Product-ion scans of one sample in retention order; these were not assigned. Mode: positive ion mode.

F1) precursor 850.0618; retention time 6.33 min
227.932 (146), 256.827 (136), 265.031 (115), 285.009 (86), 299.916 (34), 320.867 (62), 323.082 (123), 431.095 (89), 452.943 (65), 503.152 (96), 563.974 (79), 583.849 (32), 599.288 (75), 646.013 (138), 655.965 (53), 787.948 (109), 807.998 (999), 808.976 (52), 809.248 (52), 811.986 (66), 815.038 (89)

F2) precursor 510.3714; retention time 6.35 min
104.092 (94), 104.109 (465), 124.999 (120), 166.056 (42), 182.085 (74), 184.042 (162), 184.075 (999), 185.078 (122), 212.089 (49), 215.009 (56), 262.859 (39), 327.276 (40), 345.066 (60), 349.239 (54), 355.881 (59), 360.888 (46), 381.067 (42), 395.027 (51), 397.035 (49), 434.216 (64), 450.692 (36), 463.778 (60), 464.325 (48), 483.733 (50), 485.223 (56), 492.343 (226), 492.923 (84), 493.348 (58), 504.027 (35)

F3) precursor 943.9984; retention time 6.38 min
131.927 (129), 256.819 (76), 266.875 (107), 314.135 (38), 325.215 (86), 345.170 (238), 459.211 (110), 544.326 (91), 604.705 (74), 613.006 (84), 644.031 (133), 817.043 (93), 828.496 (84), 861.031 (74), 886.111 (114), 939.756 (55), 940.439 (61), 940.711 (65), 941.023 (133), 942.281 (61), 943.989 (999)

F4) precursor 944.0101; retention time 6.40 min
226.072 (622), 287.010 (999), 325.201 (574), 372.772 (87), 380.066 (456), 433.206 (637), 503.322 (323), 597.087 (519), 639.997 (244), 765.092 (315), 904.046 (323), 935.992 (370), 941.030 (354)

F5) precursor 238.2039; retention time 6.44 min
96.924 (145), 111.065 (245), 115.095 (263), 119.089 (281), 123.040 (296), 133.105 (999), 198.000 (71), 198.193 (160), 203.122 (278), 215.179 (331), 216.181 (130)

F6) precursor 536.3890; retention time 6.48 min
104.109 (495), 184.074 (999), 185.077 (115), 213.087 (166), 223.133 (77), 263.080 (130), 295.119 (171), 298.246 (79), 309.134 (111), 341.361 (43), 419.209 (117), 498.268 (169), 518.367 (117), 520.528 (115), 520.885 (85), 533.392 (122)

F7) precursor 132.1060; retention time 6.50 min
86.098 (655), 108.962 (78), 111.019 (64), 113.963 (112), 132.104 (999)

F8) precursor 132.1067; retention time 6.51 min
86.098 (630), 100.013 (102), 113.960 (106), 132.104 (999)

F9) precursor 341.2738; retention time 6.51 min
160.046 (825), 190.038 (999), 233.224 (642), 263.078 (112), 314.168 (775)

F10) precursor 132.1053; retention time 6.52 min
86.098 (222), 86.944 (44), 113.961 (178), 132.102 (999)

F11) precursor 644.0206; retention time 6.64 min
115.094 (296), 197.010 (758), 201.069 (703), 294.211 (209), 403.963 (571), 413.914 (362), 419.361 (999), 426.266 (549), 450.022 (823), 511.223 (516), 544.773 (659), 549.924 (593), 590.555 (263), 593.986 (703), 641.343 (428), 641.383 (637), 642.388 (911)

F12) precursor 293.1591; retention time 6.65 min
125.100 (60), 143.049 (999), 147.020 (56), 161.057 (76), 184.080 (39), 235.203 (43), 263.103 (447), 291.235 (45), 293.159 (176)

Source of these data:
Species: Homo sapiens
Acquired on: maXis
Preparation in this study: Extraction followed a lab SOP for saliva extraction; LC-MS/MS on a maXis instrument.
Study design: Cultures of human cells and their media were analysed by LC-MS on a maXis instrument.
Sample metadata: material: cell culture; method: maXis
Project: Human cell cultures
Tags: cell cultures, media
Accession: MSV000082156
